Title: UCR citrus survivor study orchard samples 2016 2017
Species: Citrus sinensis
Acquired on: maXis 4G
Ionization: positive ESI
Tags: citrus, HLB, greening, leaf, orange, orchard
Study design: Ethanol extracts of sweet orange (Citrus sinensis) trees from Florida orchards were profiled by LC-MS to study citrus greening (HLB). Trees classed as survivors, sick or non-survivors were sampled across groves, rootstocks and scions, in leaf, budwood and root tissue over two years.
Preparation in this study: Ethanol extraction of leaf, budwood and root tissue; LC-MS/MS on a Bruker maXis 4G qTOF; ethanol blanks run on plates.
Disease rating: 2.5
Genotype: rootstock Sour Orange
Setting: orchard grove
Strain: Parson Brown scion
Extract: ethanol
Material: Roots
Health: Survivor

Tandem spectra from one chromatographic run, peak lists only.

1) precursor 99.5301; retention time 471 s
99.5337:100 97.0280:80

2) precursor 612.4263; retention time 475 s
612.4266:100 595.4235:3 594.4202:2 591.0932:2 510.3608:2 509.3206:2 492.3456:3 448.8553:2 433.3025:3 428.8481:2 397.3135:3 387.2860:2 356.2202:3 351.2698:2 295.2405:3 263.8903:2 237.1611:2 198.1090:3 163.1442:5 159.1180:5 138.1403:2 92.8821:2

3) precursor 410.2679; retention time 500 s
410.2691:100 403.0831:2 388.9036:4 370.8886:2 359.9894:3 352.8686:5 343.2199:5 342.2058:4 290.8980:2 268.8710:3 248.1317:9 221.1142:3 182.0707:2 181.0698:6 180.0635:52 172.9596:2 164.0709:13 162.0521:4 121.1164:2 121.0990:6 121.0270:19 107.0499:3

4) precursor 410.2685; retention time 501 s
410.2682:100 395.8905:5 388.8876:4 387.0730:4 380.0007:4 378.8794:4 375.6523:3 370.8823:4 342.2205:4 308.9071:4 270.9142:3 248.1285:10 243.8850:3 243.1063:3 181.0656:7 180.0640:92 172.9984:3 164.0708:13 162.0536:8 121.0270:18 109.0952:3 86.0247:3

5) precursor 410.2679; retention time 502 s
410.2658:100 388.8852:9 386.8708:7 385.8715:5 370.8740:18 363.4310:5 361.8878:6 348.9188:5 341.1926:6 340.9024:6 302.9067:6 297.8489:5 285.1300:5 273.0554:5 240.0240:5 230.9306:6 181.0656:8 180.0625:71 164.0694:13 132.0029:7 121.0235:13 81.0268:5

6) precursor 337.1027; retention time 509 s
337.1018:100 335.1869:7 327.9016:9 324.1913:12 318.9832:6 318.9093:9 306.8696:10 296.9160:9 294.9156:8 292.8941:8 288.3590:12 276.9448:8 273.8809:9 260.9448:11 258.9324:8 250.9333:8 243.0526:9 232.0583:13 195.0506:7 149.0066:6 117.0588:8 95.0872:8

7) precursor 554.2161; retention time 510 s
554.2166:100 536.2100:1 512.2098:1 480.1396:1 458.5487:1 340.1048:1 339.1046:6 338.1011:33 324.0833:1 311.1090:3 310.1056:17 308.0550:1 296.0880:1 295.0793:2 281.0622:2 278.0814:1 271.0415:1 270.0705:1 268.0986:1 267.0527:2 255.0500:1 242.0453:2

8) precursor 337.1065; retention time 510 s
337.1041:100 335.1432:8 324.1012:8 319.2197:9 315.1346:9 313.2897:8 312.9266:9 302.8683:11 299.8970:12 297.8786:11 291.9523:9 286.8815:8 286.0811:8 282.1326:8 278.1114:16 232.9253:8 218.9212:9 207.0643:8 199.0802:12 198.8988:8 174.0288:10 136.0067:11

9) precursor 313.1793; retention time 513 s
313.1803:100 309.8915:11 302.9128:18 297.1978:33 287.1768:12 284.1699:11 274.7509:10 269.0920:16 265.8997:10 257.1158:64 257.0699:13 236.8508:14 232.9309:12 215.0694:28 201.0521:21 201.0232:12 189.0521:62 188.0704:11 185.0598:12 163.0772:11 149.0620:14 147.0784:12

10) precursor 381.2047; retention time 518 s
381.2070:100 339.9195:10 339.1574:23 335.0465:8 330.8792:11 313.1439:6 297.1085:6 287.1278:8 273.1091:13 260.0996:10 259.0988:45 257.0795:8 229.0455:8 217.0476:14 215.0454:6 204.0416:7 203.0639:8 203.0348:7 188.2304:7 183.1217:7 135.1177:22 107.0838:12

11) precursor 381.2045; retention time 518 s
381.2079:100 363.2564:4 341.4046:4 340.2570:4 339.1618:11 325.1433:9 325.1208:6 323.2110:5 311.1315:7 292.8957:4 290.8984:4 287.1316:4 265.0858:4 259.0959:14 257.0836:5 247.1069:7 217.0477:8 212.9763:4 203.0340:11 142.9743:5 135.1112:7 110.1040:4

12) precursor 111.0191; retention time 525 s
111.0219:31 106.0145:100 105.0350:10 100.0085:23 98.0039:73 97.0042:58 96.0098:21 88.0043:50 87.0031:43 79.0175:27 78.0001:26

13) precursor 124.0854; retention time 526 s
124.0852:100 115.9598:4 102.9717:5 84.9580:8

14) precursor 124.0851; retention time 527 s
124.0851:100 113.9645:5 97.9378:4 97.0771:4

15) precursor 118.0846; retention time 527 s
118.0850:100 116.0015:4 108.0111:6 102.0138:5 94.9383:7 76.0257:7

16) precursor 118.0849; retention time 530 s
118.1212:19 118.0840:100 117.9563:5 117.0910:6

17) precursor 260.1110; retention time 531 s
257.8114:32 251.2966:32 248.9439:37 237.0955:71 231.0587:32 230.0452:33 229.0482:85 228.0857:41 227.1272:35 227.0677:46 219.0738:36 217.0451:47 214.0137:31 209.0622:32 205.0455:100 194.9100:30 186.0630:36 177.1559:29 177.0548:44 174.0317:30 161.0585:32 142.0169:32

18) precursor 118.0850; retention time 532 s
118.0847:100 76.9289:9

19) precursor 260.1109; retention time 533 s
257.1048:14 253.9450:20 247.0833:16 245.9410:18 243.9416:14 237.1062:31 229.0834:35 229.0484:100 221.0858:14 217.0843:44 217.0069:14 215.0360:34 210.0753:22 209.9493:22 205.0481:16 205.0137:14 202.0869:14 184.0216:17 177.0575:20 174.0346:15 161.0953:22 159.0549:19

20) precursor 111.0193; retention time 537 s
111.0197:21 109.0158:10 106.0132:12 99.9427:9 97.0322:10 97.0025:7 96.0084:21 88.0223:20 88.0041:100 87.0032:19

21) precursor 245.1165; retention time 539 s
245.1180:100 234.1107:11 233.1440:11 221.1480:23 212.1429:8 212.0340:14 203.9125:12 199.9819:13 190.0537:10 189.0540:17 189.0069:10 188.0590:6 185.1302:12 179.9691:8 177.0511:24 176.0425:13 171.9632:9 159.0481:9 135.0076:13

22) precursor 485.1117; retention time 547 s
485.1140:100 482.2134:7 477.0109:6 471.1354:8 448.4590:8 447.0432:7 446.8613:17 445.1637:8 440.8361:6 429.3482:6 427.1775:10 423.3441:8 420.3307:7 407.3711:8 402.8339:7 399.8199:7 395.8357:6 371.0505:7 343.8666:8 173.0939:9 148.1256:7 131.0469:6

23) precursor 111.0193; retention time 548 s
111.0221:15 109.0171:33 107.0142:29 106.0167:76 100.0085:18 99.9462:12 98.0075:33 97.0087:100 96.0090:33 90.9454:15 88.0027:48 87.0040:55 79.9684:18 78.9985:13

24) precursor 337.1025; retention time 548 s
337.1053:100 335.0552:10 330.3848:14 312.8775:8 310.8891:8 298.8230:11 293.0005:16 292.1025:10 290.8826:9 279.8713:15 274.8992:5 273.8817:10 270.9316:6 267.1224:12 267.0272:16 265.9406:15 244.9956:6 230.0918:9 198.9349:22 178.0140:12 168.8663:9 158.0097:7

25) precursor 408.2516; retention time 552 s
408.2542:100 388.8947:5 372.8449:4 370.8323:4 366.8629:7 323.8433:4 319.9026:6 316.8529:5 302.8864:4 299.9044:4 291.1401:4 270.9116:4 253.1779:4 246.1081:18 205.0163:4 199.0641:4 188.0757:4 187.0740:77 180.0574:4 136.9303:4 121.0268:21 86.0211:6

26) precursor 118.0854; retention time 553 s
118.0837:100 100.9536:8

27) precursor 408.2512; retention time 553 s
408.2556:100 388.8622:20 380.1259:11 370.2228:9 368.8731:13 360.3610:9 352.0541:15 350.8942:9 349.8989:11 312.9987:9 270.3243:15 246.1107:23 232.9309:13 231.0923:11 191.0267:9 188.0763:17 187.0711:90 181.0851:10 145.0963:10 124.0775:13 121.0276:12 121.0089:12

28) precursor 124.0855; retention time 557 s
124.0849:100 107.0600:7 102.9706:5 84.9592:12 84.9277:5 83.0600:4 83.0309:3

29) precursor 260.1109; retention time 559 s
256.9854:32 243.1140:26 243.0876:27 234.9610:31 230.0544:63 229.0471:100 227.0694:48 226.7713:28 218.0482:30 217.0423:32 216.0852:23 215.0736:39 213.0747:35 212.0671:36 207.0228:25 205.0504:93 203.2392:23 203.0727:40 197.0552:29 187.0460:25 183.0760:25 97.9611:34

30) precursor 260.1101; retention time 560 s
235.0820:32 231.0961:32 231.0608:27 229.0914:29 229.0440:100 227.0735:45 226.0837:60 216.0755:50 215.0682:29 212.2465:35 212.0590:35 212.0055:30 205.0456:45 202.0549:32 201.0509:65 200.0766:26 194.0796:36 189.0561:56 185.0382:32 181.0665:35 169.0630:42 137.1331:33

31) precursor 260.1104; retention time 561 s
254.9425:41 250.9376:32 246.1209:57 243.0640:37 236.9289:34 231.1066:32 230.9216:31 229.0474:49 227.0649:55 217.0858:35 217.0487:34 205.0516:100 202.0273:41 201.0527:68 200.0796:32 194.0559:43 191.0363:34 189.0576:75 188.0685:32 186.0606:32 174.0299:49 172.8784:39

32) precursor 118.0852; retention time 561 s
118.0859:100 94.9414:9

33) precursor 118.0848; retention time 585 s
118.0846:100 116.5227:7 108.9623:4

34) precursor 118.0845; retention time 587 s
118.0840:100 117.9580:12 117.0639:10 116.9759:6

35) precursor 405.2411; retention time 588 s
405.2432:99 323.1630:11 297.1522:12 283.1302:12 269.1127:21 257.1146:18 256.0998:9 255.0999:63 243.0996:9 229.0869:11 203.0701:12 190.0575:12 189.0541:100 187.0388:14 163.1462:38 159.0441:9 149.1332:13 131.0503:17 121.0995:13 107.0878:11 95.0867:10 81.0688:12

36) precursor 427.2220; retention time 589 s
427.2210:100 425.2731:7 425.1913:5 409.3035:6 408.8431:8 398.3698:8 390.0456:8 387.2552:6 384.9960:7 375.8622:6 374.3749:5 361.8094:5 360.3856:14 358.8720:6 356.8827:9 340.8797:6 321.1698:9 249.1198:12 235.8736:7 211.0728:6 203.1311:7 199.0237:6

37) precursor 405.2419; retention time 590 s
405.2403:100 311.1632:13 295.1320:8 283.1318:14 281.1151:15 270.1200:10 269.1151:38 257.1119:9 256.1049:10 255.1011:92 243.0999:29 229.0877:13 215.0696:10 203.0672:12 189.0536:90 187.0378:8 163.1450:28 159.0449:9 135.1151:9 131.0465:22 121.1023:9 107.0828:8

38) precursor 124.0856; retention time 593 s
124.0850:100 116.9615:3 102.9695:5 100.0199:3 97.0769:4 84.9625:6 84.9408:3 84.0528:2

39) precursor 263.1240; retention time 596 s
261.1234:16 252.1171:47 250.1234:19 249.1121:29 247.9841:10 240.1083:73 237.0292:12 231.1003:64 231.0789:18 222.0969:17 186.0562:45 186.0227:20 185.8492:12 184.9903:12 183.0789:13 179.0541:15 177.0464:100 168.0423:56 166.0740:11 159.0310:21 155.0831:18 141.0223:11

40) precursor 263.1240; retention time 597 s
261.1184:13 252.8214:10 252.1224:11 252.0773:12 251.0245:9 249.1160:36 241.0875:11 240.1074:69 231.1028:68 222.1009:36 210.9277:9 199.0789:10 197.0682:25 189.0510:15 186.0521:100 180.0423:10 179.0451:8 178.2263:8 177.0480:67 168.0435:85 159.0377:19 150.0349:11

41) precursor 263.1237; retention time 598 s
261.1170:15 252.1172:39 249.1125:29 246.7920:9 240.1062:64 231.1015:41 230.1006:12 222.0948:9 219.0425:9 218.1685:10 188.0598:9 186.0526:19 178.0404:10 177.0484:100 169.8969:7 168.0450:34 159.0370:45 152.8346:13 151.0413:9 140.0596:10 114.9152:7 109.0978:11

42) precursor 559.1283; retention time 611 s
559.1324:100 553.8704:3 517.2518:2 514.7838:3 510.7878:2 496.7771:2 481.2994:3 474.7110:4 467.0725:3 456.8200:3 434.3006:2 412.8255:4 409.8369:2 381.2898:2 376.3058:3 373.0869:3 368.8586:3 358.0712:2 301.0501:3 236.9324:3 225.0422:3 190.9590:2

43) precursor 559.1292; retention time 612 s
559.1325:100 538.9387:2 538.4952:2 532.1137:2 520.5270:2 490.7757:2 478.8508:2 478.2268:3 477.2662:2 416.8245:2 382.2005:2 373.0976:4 372.0951:3 370.8684:2 357.0841:2 357.0545:4 306.0249:3 300.0690:2 299.0574:3 225.0432:4 197.0106:2 91.0587:2

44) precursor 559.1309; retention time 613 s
559.1313:100 537.5053:2 532.7929:2 529.3015:2 499.6846:3 481.9556:2 451.9758:2 442.7507:2 411.7907:2 407.0501:2 373.0995:2 371.8641:2 358.3615:2 357.0865:3 346.8919:2 339.8898:2 309.2307:2 301.0582:2 300.0805:2 296.8034:2 244.0257:2 225.0734:2

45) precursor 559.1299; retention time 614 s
559.1299:100 529.0190:4 526.7399:3 524.2237:6 514.2756:5 510.8205:3 481.5194:3 474.7469:3 465.8257:4 463.5161:3 429.0226:4 375.1035:3 373.0964:4 362.0663:4 346.9716:3 326.9049:3 257.1424:3 231.0165:5 226.0459:3 167.0762:3 97.0882:3 87.0432:5

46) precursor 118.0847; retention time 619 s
118.0844:100 85.9435:10

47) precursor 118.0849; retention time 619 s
118.0842:100 102.9519:4

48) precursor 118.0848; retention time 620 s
118.0843:100 94.9431:3

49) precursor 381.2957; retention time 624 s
381.2980:100 378.7771:8 371.2093:3 364.2796:7 360.2494:6 359.3777:7 345.2306:3 339.1983:3 338.0019:6 333.8094:5 324.0236:4 313.1466:6 312.8799:4 294.1596:5 268.2711:7 231.1575:7 225.0521:4 192.9856:5 139.1521:4 131.0030:6 121.0290:6 81.0694:5

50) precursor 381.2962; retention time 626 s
381.2981:100 379.2970:30 373.3379:11 364.2813:25 364.2014:10 357.1988:12 339.3160:13 338.3277:14 327.8760:11 325.3717:10 315.8503:10 311.1469:10 300.1014:12 294.1628:16 263.9911:16 261.1998:17 246.9574:13 245.0810:16 228.9166:15 203.1404:15 177.9494:11 121.0280:29

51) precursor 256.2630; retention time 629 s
256.2644:100 252.9450:13 250.0609:3 244.0687:4 243.0688:4 235.9428:6 234.9367:4 234.8681:5 233.9115:4 232.9231:5 231.9440:4 231.8941:4 229.0504:11 229.0117:5 222.9253:4 213.0596:3 202.0816:4 174.9009:4 171.0781:5 157.1014:4 99.9812:4 98.0940:3

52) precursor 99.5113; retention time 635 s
97.0275:22 97.0087:100 96.9938:19 88.0192:16 87.9997:23

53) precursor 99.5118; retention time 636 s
98.0050:42 97.0290:28 97.0081:100

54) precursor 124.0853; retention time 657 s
124.0846:100 116.9697:1 115.9616:5 102.9674:2 89.0196:2

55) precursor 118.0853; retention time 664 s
118.0849:100 115.9625:6

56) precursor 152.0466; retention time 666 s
152.0452:100 139.9865:9 135.1169:9 116.9692:12 92.9012:7

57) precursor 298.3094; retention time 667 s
298.3110:100 296.1837:6 291.9357:6 274.9576:6 269.9350:7 257.9394:7 250.8745:5 248.9051:6 238.0193:4 233.9011:21 230.9279:7 230.0903:5 215.8963:8 177.1654:5 175.0359:6 172.9630:6 170.9665:8 162.9373:6 158.9611:7 101.0701:7

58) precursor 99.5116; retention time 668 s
97.9955:35 97.0085:100 92.9459:18 87.9998:41

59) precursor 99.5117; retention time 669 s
97.9995:59 97.0079:100 93.9560:31 89.0028:82 88.0033:69 79.0010:57

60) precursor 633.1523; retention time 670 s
633.1517:100 631.3429:5 612.7459:3 607.6868:4 575.7578:4 549.6918:4 538.2187:3 519.8179:6 496.1629:3 488.2690:4 464.8452:4 461.7985:5 376.8159:4 372.8396:3 366.9039:4 357.0552:7 287.1804:4 287.0176:5 225.0302:3 161.1337:4 150.0545:3 98.1189:3

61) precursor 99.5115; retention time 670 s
98.0070:100 97.0102:24 96.9950:31 87.9966:63

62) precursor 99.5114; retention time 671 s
98.0039:42 97.0079:100 88.0063:23 78.9968:31 75.9612:47

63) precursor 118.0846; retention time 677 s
118.0853:100 107.0187:6 94.9386:4
